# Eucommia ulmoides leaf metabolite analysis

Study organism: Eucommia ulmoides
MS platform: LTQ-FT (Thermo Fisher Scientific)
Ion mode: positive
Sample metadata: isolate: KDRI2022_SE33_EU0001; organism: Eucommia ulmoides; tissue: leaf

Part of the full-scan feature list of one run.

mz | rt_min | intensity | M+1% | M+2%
565.119 | 35.22 | 5.7e4 | - | -
235.177 | 35.22 | 5.5e4 | - | -
380.032 | 35.22 | 4.9e4 | - | -
673.261 | 35.22 | 2.8e4 | - | -
379.039 | 35.22 | 2.1e4 | - | -
529.262 | 35.22 | 1.4e4 | - | -
588.284 | 35.25 | 2.9e4 | 39 | -
457.207 | 35.25 | 1.5e4 | - | -
1029.453 | 35.32 | 2.9e4 | - | -
996.423 | 35.32 | 2.6e4 | 41 | -
667.298 | 35.32 | 2.3e4 | - | -
1046.460 | 35.35 | 5.9e4 | 49 | -
535.101 | 35.35 | 5.7e4 | - | -
267.549 | 35.35 | 2.0e4 | - | -
476.249 | 35.38 | 3.8e4 | - | -
459.209 | 35.38 | 3.0e4 | - | -
267.554 | 35.38 | 2.8e4 | - | -
459.218 | 35.38 | 2.6e4 | - | -
481.189 | 35.38 | 1.4e4 | - | -
380.032 | 35.41 | 4.7e4 | - | -
539.174 | 35.45 | 2.0e4 | - | -
534.218 | 35.45 | 1.5e4 | - | -
765.215 | 35.45 | 1.4e4 | - | -
1028.449 | 35.52 | 3.7e4 | - | -
597.233 | 35.55 | 4.7e4 | 50 | -
506.162 | 35.55 | 4.2e4 | 40 | -
990.334 | 35.55 | 3.1e4 | - | -
417.155 | 35.55 | 2.8e4 | - | -
995.289 | 35.55 | 2.6e4 | - | -
524.307 | 35.55 | 2.3e4 | - | -
990.374 | 35.55 | 2.1e4 | - | -
529.262 | 35.55 | 2.0e4 | - | -
996.332 | 35.55 | 1.9e4 | - | -
236.184 | 35.59 | 2.1e4 | - | -
1025.363 | 35.63 | 2.4e4 | 87 | -
1020.409 | 35.63 | 2.3e4 | 55 | -
675.396 | 35.63 | 2.1e4 | - | -
627.244 | 35.63 | 1.4e4 | - | -
814.366 | 35.63 | 1.4e4 | - | -
476.249 | 35.67 | 1.8e4 | - | -
535.089 | 35.67 | 1.5e4 | - | -
534.218 | 35.67 | 1.3e4 | - | -
709.192 | 35.70 | 2.5e4 | - | -
795.347 | 35.74 | 7.0e4 | 36 | -
309.999 | 35.74 | 4.0e4 | - | -
465.117 | 35.74 | 2.8e4 | 41 | -
795.304 | 35.74 | 1.6e4 | - | -
721.225 | 35.74 | 1.5e4 | - | -
795.331 | 35.77 | 1.9e4 | - | -
871.402 | 35.80 | 3.5e4 | - | -
589.226 | 35.80 | 3.1e4 | - | -
990.398 | 35.82 | 6.6e4 | 49 | -
995.354 | 35.82 | 6.2e4 | - | -
425.238 | 35.82 | 5.8e4 | - | -
377.042 | 35.82 | 5.3e4 | - | -
447.207 | 35.82 | 5.0e4 | - | -
447.215 | 35.82 | 4.5e4 | - | -
465.118 | 35.82 | 4.4e4 | 26 | -
849.471 | 35.82 | 3.7e4 | - | -
474.234 | 35.82 | 3.6e4 | - | -
866.447 | 35.82 | 3.4e4 | - | -
871.434 | 35.82 | 2.7e4 | 58 | -
559.309 | 35.82 | 1.9e4 | - | -
597.234 | 35.82 | 1.8e4 | - | -
509.191 | 35.82 | 1.7e4 | - | -
221.129 | 35.82 | 1.6e4 | - | -
469.354 | 35.82 | 1.6e4 | - | -
998.260 | 35.82 | 1.3e4 | - | -
308.001 | 35.85 | 4.7e4 | - | -
379.039 | 35.85 | 2.7e4 | - | -
851.311 | 35.87 | 2.0e4 | - | -
1216.482 | 35.90 | 1.6e4 | - | -
1221.438 | 35.93 | 1.9e4 | 60 | -
619.205 | 35.93 | 1.4e4 | 64 | -
471.220 | 35.96 | 2.4e4 | - | -
541.143 | 35.99 | 7.2e4 | 30 | -
519.154 | 35.99 | 5.2e4 | 23 | -
1037.317 | 35.99 | 3.0e4 | - | -
965.376 | 36.02 | 6.3e4 | - | -
259.581 | 36.02 | 2.8e4 | - | -
960.421 | 36.02 | 2.7e4 | - | -
379.114 | 36.02 | 2.5e4 | - | -
259.576 | 36.02 | 2.2e4 | - | -
559.309 | 36.02 | 2.0e4 | - | -
866.498 | 36.05 | 6.9e4 | 51 | -
447.207 | 36.05 | 5.3e4 | 24 | -
447.215 | 36.05 | 5.1e4 | 20 | -
442.252 | 36.05 | 4.2e4 | 22 | -
527.247 | 36.05 | 3.8e4 | - | -
866.447 | 36.05 | 1.9e4 | - | -
867.484 | 36.05 | 1.7e4 | - | -
681.395 | 36.05 | 1.4e4 | - | -
880.513 | 36.07 | 7.0e4 | 43 | -
451.220 | 36.07 | 6.6e4 | - | -
425.238 | 36.07 | 5.9e4 | - | -
380.032 | 36.07 | 5.9e4 | - | -
308.001 | 36.07 | 5.6e4 | 14 | 17
863.487 | 36.07 | 5.1e4 | - | -
571.296 | 36.07 | 3.9e4 | - | -
379.039 | 36.07 | 2.7e4 | - | -
